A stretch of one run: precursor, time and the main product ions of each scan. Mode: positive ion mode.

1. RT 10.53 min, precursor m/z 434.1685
237.0151; 25 | 385.1075; 100 | 417.2018; 20

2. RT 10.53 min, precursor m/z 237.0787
127.0721; 7 | 137.1287; 11 | 153.0927; 13 | 163.1468; 14 | 181.1558; 5 | 191.0981; 9 | 195.0945; 15 | 197.0424; 7 | 219.1514; 100 | 223.0555; 5

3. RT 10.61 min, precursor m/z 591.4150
145.0283; 6 | 177.0544; 100 | 178.0577; 51 | 179.0597; 8 | 591.4150; 28

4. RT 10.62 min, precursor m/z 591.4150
145.0223; 15 | 146.0435; 6 | 177.0598; 100 | 178.0150; 44 | 251.0825; 16 | 252.1262; 11 | 516.4775; 5

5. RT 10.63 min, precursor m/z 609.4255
541.3595; 13 | 549.5123; 4 | 551.4138; 13 | 553.4081; 9 | 573.5093; 10 | 590.6137; 20 | 591.5198; 100

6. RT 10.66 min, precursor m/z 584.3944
379.2681; 6 | 411.2591; 16 | 433.2957; 5 | 479.4262; 11 | 499.2632; 100 | 516.3700; 16 | 548.5914; 5 | 565.4766; 13 | 566.5222; 40 | 567.4287; 21

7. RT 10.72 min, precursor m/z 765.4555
177.0195; 100 | 311.0901; 35 | 353.1373; 14 | 589.5188; 99 | 641.5406; 11 | 691.5466; 8 | 705.6424; 8 | 729.7004; 11 | 746.8301; 29 | 747.6687; 63

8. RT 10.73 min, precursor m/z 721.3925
581.3770; 11 | 619.3879; 29 | 635.5289; 8 | 637.3444; 16 | 652.8055; 13 | 653.4659; 48 | 665.3624; 17 | 685.6172; 13 | 702.5844; 37 | 703.5603; 100

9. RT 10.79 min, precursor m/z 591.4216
145.0283; 7 | 177.0543; 100 | 178.0576; 56 | 179.0597; 10 | 591.4156; 16

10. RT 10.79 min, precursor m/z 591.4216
144.9724; 16 | 145.9854; 7 | 177.0298; 100 | 178.0175; 44 | 179.0150; 6 | 251.0587; 11 | 252.0555; 9 | 411.3818; 10 | 572.5327; 9 | 573.5206; 19

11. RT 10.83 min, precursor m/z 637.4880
185.1646; 17 | 213.1593; 10 | 217.1543; 13 | 326.2684; 4 | 393.3468; 70 | 421.3419; 100 | 439.3526; 7

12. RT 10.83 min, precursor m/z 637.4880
217.1259; 8 | 330.2594; 7 | 421.4004; 9 | 520.4540; 14 | 537.8884; 11 | 538.4991; 100 | 581.3632; 4 | 619.5544; 13

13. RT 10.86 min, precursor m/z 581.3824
135.1166; 48 | 275.1272; 35 | 289.1427; 35 | 291.1584; 52 | 359.1852; 51 | 373.2009; 41 | 377.1956; 45 | 389.1965; 49 | 563.3704; 37 | 581.3873; 100

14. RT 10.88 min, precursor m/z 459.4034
194.9925; 10 | 375.2982; 6 | 402.3307; 6 | 403.2586; 27 | 413.3694; 5 | 417.3497; 5 | 423.3975; 12 | 441.3764; 100 | 442.3464; 14

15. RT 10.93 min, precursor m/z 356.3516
296.2449; 26 | 300.0810; 8 | 310.3268; 4 | 312.3075; 6 | 324.3109; 7 | 328.2905; 4 | 337.2887; 7 | 338.3029; 62 | 339.3421; 10 | 356.3464; 100

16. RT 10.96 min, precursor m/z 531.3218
245.1610; 17 | 419.2740; 8 | 463.3557; 5 | 475.2822; 100 | 512.6260; 5 | 513.4264; 24

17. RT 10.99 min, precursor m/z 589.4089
144.9877; 16 | 176.9802; 100 | 251.0486; 10 | 570.5513; 12 | 571.5106; 22

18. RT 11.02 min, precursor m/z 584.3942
393.2640; 28 | 411.3281; 39 | 461.2732; 42 | 479.3622; 18 | 499.2851; 100 | 516.4103; 12 | 549.5153; 12 | 565.5200; 23 | 566.6697; 52 | 567.4602; 84

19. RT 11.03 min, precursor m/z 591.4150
145.0281; 7 | 177.0543; 100 | 178.0577; 53 | 179.0597; 8 | 591.4179; 8

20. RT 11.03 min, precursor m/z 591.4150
144.9639; 4 | 176.9883; 26 | 178.0016; 10 | 533.3604; 100 | 535.4163; 5 | 572.4775; 15 | 573.5041; 37 | 574.4901; 5

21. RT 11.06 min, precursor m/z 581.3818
291.1586; 90 | 305.1379; 42 | 355.1898; 39 | 359.1843; 64 | 373.2003; 76 | 377.1948; 41 | 389.1948; 89 | 457.2580; 39 | 513.3212; 38 | 581.3894; 100

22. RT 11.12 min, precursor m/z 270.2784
85.0965; 24 | 158.1179; 15 | 172.2087; 15 | 212.1904; 15 | 214.1633; 24 | 215.1332; 20 | 226.1576; 21 | 228.2412; 38 | 252.1998; 100 | 253.2329; 41

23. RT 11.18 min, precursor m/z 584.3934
393.2802; 9 | 411.2485; 26 | 433.2987; 6 | 435.4302; 5 | 461.4244; 10 | 479.3271; 12 | 499.2750; 100 | 549.4022; 4 | 566.6597; 17 | 567.4482; 32

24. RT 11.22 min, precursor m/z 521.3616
329.2144; 11 | 385.2865; 15 | 397.2831; 12 | 453.3541; 100 | 503.4889; 19

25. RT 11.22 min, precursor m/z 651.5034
231.1672; 13 | 344.2951; 10 | 421.4101; 11 | 520.4562; 6 | 534.5031; 12 | 538.4962; 40 | 552.4869; 100 | 623.5228; 5 | 633.5989; 15

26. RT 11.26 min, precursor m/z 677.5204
245.1566; 14 | 358.3156; 9 | 433.3806; 9 | 546.4689; 14 | 564.5020; 100 | 658.7635; 5 | 659.6359; 18

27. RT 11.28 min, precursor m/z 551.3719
135.1165; 17 | 293.1379; 82 | 357.2054; 23 | 359.1841; 17 | 415.2471; 35 | 427.2466; 27 | 465.2990; 21 | 483.3092; 54 | 533.3586; 31 | 551.3645; 100

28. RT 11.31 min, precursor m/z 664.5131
353.3337; 9 | 547.5068; 15 | 551.4969; 10 | 564.4578; 30 | 565.5461; 97 | 608.5014; 9 | 628.5988; 12 | 645.7876; 33 | 646.6333; 100 | 647.5628; 13

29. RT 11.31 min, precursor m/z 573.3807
177.1056; 9 | 327.2498; 5 | 369.2287; 18 | 504.3446; 16 | 505.3510; 10 | 515.4671; 8 | 537.4598; 13 | 554.5474; 48 | 555.5104; 100 | 556.4404; 5

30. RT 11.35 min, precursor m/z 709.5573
565.4714; 9 | 641.4979; 9 | 650.8546; 6 | 651.5896; 38 | 653.4916; 6 | 665.6843; 7 | 673.6538; 16 | 690.7605; 41 | 691.6454; 100 | 692.5496; 8

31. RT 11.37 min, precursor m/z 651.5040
231.1180; 15 | 344.1976; 11 | 421.3752; 11 | 520.4344; 14 | 534.5139; 6 | 538.4327; 100 | 552.4338; 51 | 623.5051; 5 | 633.5615; 11

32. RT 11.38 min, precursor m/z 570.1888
332.2256; 8 | 371.0920; 7 | 372.0810; 6 | 373.0642; 25 | 521.0903; 100 | 551.4197; 12 | 552.5294; 22

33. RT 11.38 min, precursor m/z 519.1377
147.0654; 29 | 149.0447; 36 | 221.0838; 12 | 281.0505; 100 | 299.0609; 35 | 326.9650; 21 | 341.0175; 12 | 344.9759; 15 | 415.0356; 11 | 463.1431; 28

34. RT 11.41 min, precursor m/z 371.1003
149.0444; 7 | 266.9984; 100 | 268.9771; 4 | 281.0503; 11 | 285.0088; 84 | 299.0618; 5 | 325.3285; 24 | 339.0384; 4 | 355.0691; 94

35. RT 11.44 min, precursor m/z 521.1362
227.1329; 7 | 280.9965; 21 | 282.0164; 12 | 282.9775; 28 | 329.1557; 7 | 385.2086; 6 | 453.2832; 50 | 502.3495; 5 | 503.4596; 22 | 505.0829; 100

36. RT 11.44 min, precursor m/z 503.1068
147.0654; 52 | 149.0446; 65 | 221.0840; 26 | 281.0504; 100 | 299.0610; 36 | 326.9651; 35 | 341.0172; 26 | 344.9756; 22 | 359.0277; 9 | 415.0357; 42

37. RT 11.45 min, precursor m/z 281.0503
164.1651; 5 | 175.1472; 8 | 225.1354; 44 | 235.1453; 6 | 239.1438; 5 | 245.2726; 25 | 246.2926; 9 | 262.2827; 17 | 263.2575; 100 | 264.2920; 27

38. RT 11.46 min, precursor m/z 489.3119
377.1869; 7 | 433.2494; 100 | 489.3121; 78

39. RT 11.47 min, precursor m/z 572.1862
373.2259; 15 | 374.2195; 7 | 375.1224; 15 | 507.2263; 5 | 522.3428; 13 | 523.1857; 100 | 536.4368; 5 | 553.5167; 22 | 554.5297; 43 | 555.4119; 6

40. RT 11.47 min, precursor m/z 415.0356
275.1271; 16 | 291.1585; 6 | 326.9651; 100 | 344.9757; 60 | 396.3336; 10 | 399.0048; 4 | 415.0357; 76

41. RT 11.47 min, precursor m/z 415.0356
275.1104; 33 | 291.0757; 26 | 326.9279; 61 | 345.1225; 14 | 347.1850; 20 | 359.1740; 69 | 379.3863; 9 | 382.3144; 9 | 396.3145; 87 | 397.3128; 100

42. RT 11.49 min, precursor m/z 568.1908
149.0436; 11 | 223.0635; 25 | 237.0790; 65 | 266.9972; 15 | 281.0503; 69 | 285.0081; 9 | 299.0598; 21 | 341.0165; 12 | 355.0692; 100 | 415.0349; 18

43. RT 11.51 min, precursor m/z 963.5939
424.3329; 15 | 513.3666; 86 | 614.5467; 28 | 632.5465; 16 | 761.5913; 32 | 779.5759; 28 | 874.6774; 26 | 892.6777; 100 | 935.7651; 47 | 945.7134; 39

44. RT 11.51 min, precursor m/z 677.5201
231.1679; 15 | 245.1860; 9 | 344.2834; 12 | 358.3151; 8 | 447.4554; 13 | 546.4835; 17 | 560.5267; 13 | 564.5027; 100 | 578.5005; 93 | 659.6387; 21

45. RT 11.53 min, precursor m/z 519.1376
147.0652; 29 | 149.0446; 44 | 221.0840; 14 | 281.0507; 100 | 299.0613; 37 | 326.9659; 26 | 341.0179; 15 | 344.9758; 13 | 415.0352; 26 | 419.2358; 14

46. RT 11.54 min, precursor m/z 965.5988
513.4290; 81 | 514.3763; 100 | 615.5535; 30 | 762.6636; 39 | 893.7531; 87 | 894.6805; 84 | 936.7878; 37 | 937.7562; 40 | 946.8011; 48 | 947.7689; 50

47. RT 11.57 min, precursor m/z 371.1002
149.0444; 5 | 266.9984; 100 | 281.0505; 12 | 285.0088; 73 | 299.0603; 5 | 315.1585; 10 | 325.3269; 8 | 339.0361; 5 | 355.0690; 80

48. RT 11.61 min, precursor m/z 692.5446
624.4551; 6 | 634.5805; 7 | 646.6216; 4 | 656.0045; 5 | 656.7152; 10 | 657.6159; 4 | 673.6486; 32 | 674.6420; 100 | 675.5721; 11

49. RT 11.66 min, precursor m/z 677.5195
231.1188; 16 | 344.2523; 12 | 447.3839; 12 | 546.4429; 15 | 560.4617; 8 | 564.4486; 100 | 578.4697; 53 | 659.4513; 8

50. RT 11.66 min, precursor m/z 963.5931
424.2476; 17 | 513.3265; 100 | 614.4520; 28 | 632.4318; 18 | 761.5358; 37 | 779.5687; 27 | 874.6679; 23 | 892.6552; 93 | 935.6457; 48 | 945.7125; 36

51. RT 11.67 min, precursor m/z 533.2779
177.0507; 7 | 275.1602; 7 | 397.3753; 8 | 399.3042; 7 | 409.2548; 11 | 463.3820; 9 | 465.3456; 100 | 497.5106; 7 | 514.5690; 14 | 515.4362; 56

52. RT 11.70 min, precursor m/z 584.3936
379.2849; 15 | 393.2903; 24 | 411.2448; 41 | 461.3649; 30 | 479.2939; 23 | 498.6891; 21 | 499.3773; 70 | 565.5509; 49 | 566.5604; 100 | 567.4194; 83

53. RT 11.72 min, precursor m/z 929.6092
390.2633; 10 | 479.3500; 67 | 614.4877; 18 | 632.4605; 16 | 727.5460; 26 | 745.5234; 27 | 840.6302; 21 | 858.6456; 100 | 901.7102; 39 | 911.7393; 30

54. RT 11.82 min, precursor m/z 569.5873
284.3040; 37 | 285.2857; 67 | 286.2911; 35 | 365.2715; 8 | 445.2625; 14 | 483.3271; 17 | 501.3815; 58 | 513.3131; 11 | 533.4598; 16 | 551.4308; 100

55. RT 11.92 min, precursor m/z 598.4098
393.2217; 24 | 411.2417; 34 | 443.3133; 7 | 461.2202; 21 | 479.3033; 17 | 513.2667; 100 | 563.5404; 7 | 579.5229; 24 | 580.5583; 66 | 581.4294; 67

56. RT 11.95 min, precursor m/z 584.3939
379.1837; 18 | 393.2402; 39 | 411.2602; 41 | 443.3305; 16 | 461.3469; 49 | 479.3207; 30 | 499.2379; 98 | 565.5094; 34 | 566.5460; 79 | 567.4250; 100

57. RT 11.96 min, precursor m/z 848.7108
314.3124; 57 | 570.3674; 9 | 705.5594; 16 | 780.5929; 6 | 790.6021; 5 | 812.7325; 13 | 816.7842; 5 | 820.7449; 6 | 830.6866; 100 | 831.7614; 52

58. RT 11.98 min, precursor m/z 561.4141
144.9615; 12 | 176.9928; 100 | 493.3463; 5 | 542.5934; 4 | 543.4701; 22

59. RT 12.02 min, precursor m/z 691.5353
245.1842; 11 | 358.3272; 7 | 447.4380; 8 | 560.5404; 13 | 578.4957; 100 | 673.6214; 7

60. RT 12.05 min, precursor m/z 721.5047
581.3976; 6 | 619.4090; 8 | 637.4543; 7 | 653.3350; 27 | 663.5706; 5 | 665.4542; 8 | 685.5675; 11 | 702.7579; 30 | 703.6245; 100 | 704.4475; 8

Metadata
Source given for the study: soil microbial community
Instrument: LTQ Orbitrap Velos Pro
Material: arid grassland soil
Time: 20 min after wet-up
Method: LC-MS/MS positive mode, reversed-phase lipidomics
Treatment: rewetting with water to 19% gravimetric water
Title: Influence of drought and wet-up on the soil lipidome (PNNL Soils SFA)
